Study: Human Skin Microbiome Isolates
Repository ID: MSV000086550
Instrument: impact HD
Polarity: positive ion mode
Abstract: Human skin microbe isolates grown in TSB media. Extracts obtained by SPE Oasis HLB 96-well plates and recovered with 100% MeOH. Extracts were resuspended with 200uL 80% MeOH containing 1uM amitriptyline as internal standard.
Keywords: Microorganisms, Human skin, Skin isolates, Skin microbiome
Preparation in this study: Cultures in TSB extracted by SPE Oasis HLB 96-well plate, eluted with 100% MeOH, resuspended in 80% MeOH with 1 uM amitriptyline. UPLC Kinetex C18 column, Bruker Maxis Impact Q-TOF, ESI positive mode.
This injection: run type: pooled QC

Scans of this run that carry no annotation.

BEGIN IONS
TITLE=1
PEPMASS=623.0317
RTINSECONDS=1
623.031 95
558.015 34
541.006 11
540.004 100
477.985 40
475.989 25
457.977 7
455.983 20
415.966 14
413.970 17
393.964 24
351.950 10
331.944 14
289.931 8
END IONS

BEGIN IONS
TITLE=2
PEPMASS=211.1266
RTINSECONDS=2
211.125 59
183.129 38
155.132 9
155.054 10
154.051 100
153.042 17
138.103 76
134.997 10
122.996 14
114.064 35
104.985 12
98.031 52
86.065 18
70.032 74
END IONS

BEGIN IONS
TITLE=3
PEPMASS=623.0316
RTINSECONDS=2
623.031 94
558.015 33
541.006 10
540.004 100
477.985 37
475.990 24
457.978 7
455.983 20
415.966 14
413.970 15
393.964 26
351.951 10
331.943 14
289.931 8
END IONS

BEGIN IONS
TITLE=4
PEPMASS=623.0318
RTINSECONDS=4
623.031 88
558.015 32
541.006 10
540.004 100
477.985 38
475.989 24
457.980 7
455.982 21
415.966 15
413.970 16
393.963 24
351.951 10
331.944 13
289.932 8
END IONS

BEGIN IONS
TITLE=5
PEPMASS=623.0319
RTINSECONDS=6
623.032 93
558.015 33
541.007 11
540.004 100
477.985 40
475.989 23
455.982 20
415.966 14
413.971 15
393.964 25
353.946 6
351.950 10
331.943 13
289.931 7
END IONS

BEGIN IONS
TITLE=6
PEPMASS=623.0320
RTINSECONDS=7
623.032 94
558.015 33
541.005 9
540.004 100
477.985 39
475.989 24
457.979 7
455.982 21
415.966 15
413.971 17
393.964 25
351.951 9
331.944 14
289.931 8
END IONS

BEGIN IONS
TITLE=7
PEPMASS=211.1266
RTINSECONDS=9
211.127 70
194.098 13
183.130 51
166.101 14
155.132 23
155.060 12
154.052 90
153.042 21
138.104 100
122.997 27
114.064 58
98.030 47
86.065 16
70.032 53
END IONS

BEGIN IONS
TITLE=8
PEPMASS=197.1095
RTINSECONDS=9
197.110 20
180.080 11
169.112 29
154.051 100
153.042 20
150.945 18
141.114 15
132.933 22
124.992 12
124.087 37
98.947 18
98.031 34
72.049 9
70.032 43
END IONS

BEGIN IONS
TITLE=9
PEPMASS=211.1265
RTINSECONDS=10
211.126 69
194.097 14
183.129 32
155.131 14
154.051 100
153.042 23
138.103 74
134.999 12
130.977 15
127.061 15
114.064 32
98.032 45
86.066 17
70.032 62
END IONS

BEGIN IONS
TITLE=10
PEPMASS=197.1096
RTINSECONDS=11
197.109 38
169.111 27
154.051 100
153.042 17
150.944 14
141.113 11
132.934 21
124.994 16
124.086 57
116.961 13
98.946 31
98.031 37
72.048 8
70.032 54
END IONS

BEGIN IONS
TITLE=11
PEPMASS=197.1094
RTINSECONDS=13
197.110 33
169.112 30
154.051 100
153.042 31
150.946 36
142.930 13
141.115 17
132.933 49
124.991 13
124.086 43
100.048 13
98.030 28
72.904 13
70.032 35
END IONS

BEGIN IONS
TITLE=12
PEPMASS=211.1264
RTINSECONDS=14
211.126 52
183.129 23
155.132 16
154.051 100
153.043 26
138.104 85
133.010 10
127.059 10
122.997 27
116.992 10
114.066 36
98.030 35
86.066 21
70.032 95
END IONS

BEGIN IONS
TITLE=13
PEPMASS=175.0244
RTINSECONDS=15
151.021 11
137.005 41
133.009 39
130.993 11
121.008 20
120.990 14
119.994 15
118.992 100
114.997 24
110.976 27
102.996 23
100.980 78
84.982 22
82.967 22
END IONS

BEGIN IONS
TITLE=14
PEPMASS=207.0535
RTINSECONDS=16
164.964 15
151.022 28
150.946 33
146.949 13
134.009 14
133.009 100
132.934 38
121.008 15
120.988 18
116.936 13
114.997 51
102.994 38
102.977 15
84.983 30
END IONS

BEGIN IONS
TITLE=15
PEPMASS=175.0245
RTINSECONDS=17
175.024 15
151.022 21
137.004 43
134.010 12
133.010 57
121.008 20
118.992 100
114.997 40
110.976 29
102.995 17
100.980 94
96.984 17
84.983 24
82.966 18
END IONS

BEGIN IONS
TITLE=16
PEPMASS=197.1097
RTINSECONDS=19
197.110 29
169.112 19
154.050 100
153.042 19
150.946 35
141.115 18
136.994 14
132.933 34
124.993 20
124.086 33
116.959 15
98.946 41
98.030 27
70.032 40
END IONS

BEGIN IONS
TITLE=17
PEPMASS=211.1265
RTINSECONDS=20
211.125 83
183.132 24
154.051 100
138.103 79
134.999 25
122.997 27
114.065 52
112.000 23
104.985 16
98.031 45
92.991 16
86.065 28
72.011 16
70.032 94
END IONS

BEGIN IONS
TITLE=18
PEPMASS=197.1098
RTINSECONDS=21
197.110 31
169.113 23
154.051 100
153.042 13
150.946 20
141.115 15
132.934 36
124.087 51
114.922 9
98.948 27
98.031 20
72.904 9
72.049 16
70.032 36
END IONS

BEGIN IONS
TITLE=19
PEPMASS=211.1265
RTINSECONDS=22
211.126 40
194.098 10
183.130 41
155.131 21
154.051 100
153.043 15
138.103 65
134.999 15
122.996 10
114.064 44
104.985 13
98.031 25
72.012 21
70.032 86
END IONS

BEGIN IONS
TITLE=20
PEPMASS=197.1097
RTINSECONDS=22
197.108 27
169.110 28
154.050 100
153.042 21
150.945 32
141.115 18
132.934 24
124.993 22
124.086 60
112.001 21
100.047 17
98.946 26
98.030 35
70.032 46
END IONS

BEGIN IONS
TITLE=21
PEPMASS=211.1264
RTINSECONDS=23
211.126 55
183.129 21
154.051 100
153.043 19
138.103 71
134.999 16
122.997 24
116.985 12
114.064 42
112.000 14
104.984 13
98.031 42
86.065 21
70.032 87
END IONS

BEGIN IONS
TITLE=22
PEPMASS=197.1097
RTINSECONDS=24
197.109 32
169.112 42
154.051 100
153.042 25
150.946 15
141.114 18
132.934 17
124.993 12
124.086 56
112.000 12
98.947 43
98.030 37
72.905 12
70.032 50
END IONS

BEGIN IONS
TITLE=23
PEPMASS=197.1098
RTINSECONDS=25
197.110 25
169.112 32
154.051 100
153.042 14
150.946 24
141.116 18
132.934 29
124.994 9
124.086 31
116.960 11
98.948 23
98.031 33
72.905 11
70.032 46
END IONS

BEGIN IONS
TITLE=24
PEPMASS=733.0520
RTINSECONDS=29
645.014 17
644.010 100
641.002 5
624.031 5
623.032 11
622.029 90
602.026 12
397.023 5
386.015 10
377.008 47
167.001 9
148.989 23
130.976 39
115.010 10
END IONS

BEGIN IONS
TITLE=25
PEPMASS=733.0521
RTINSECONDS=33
645.013 11
644.011 100
623.032 10
622.029 79
602.021 7
397.021 6
386.012 8
377.008 46
167.001 10
148.988 26
130.976 33
115.010 11
END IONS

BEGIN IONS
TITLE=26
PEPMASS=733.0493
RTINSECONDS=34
645.014 10
644.011 100
623.032 13
622.028 85
602.022 9
397.022 6
386.013 10
377.009 52
223.033 5
167.001 11
148.989 23
130.976 34
115.010 8
END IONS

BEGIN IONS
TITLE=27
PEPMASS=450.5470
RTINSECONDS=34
224.034 10
223.030 34
209.019 13
206.027 9
205.018 100
191.002 20
188.010 13
187.007 66
171.039 13
167.001 42
148.989 88
130.977 85
112.961 13
END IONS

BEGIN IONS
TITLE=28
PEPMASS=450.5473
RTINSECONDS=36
302.973 9
223.033 50
205.020 83
191.003 14
188.971 9
187.008 73
167.000 16
148.989 57
130.976 100
116.960 10
112.963 26
98.947 17
END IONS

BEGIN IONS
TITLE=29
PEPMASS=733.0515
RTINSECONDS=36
645.014 12
644.010 100
641.001 4
623.034 11
622.029 90
602.021 10
386.013 9
377.009 44
167.002 9
148.989 27
130.976 46
115.010 11
END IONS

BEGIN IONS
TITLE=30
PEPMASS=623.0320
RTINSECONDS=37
623.032 92
558.015 33
541.007 10
540.004 100
477.985 41
475.990 25
457.977 6
455.983 22
415.967 13
413.970 16
393.964 27
351.952 11
331.944 13
289.931 9
END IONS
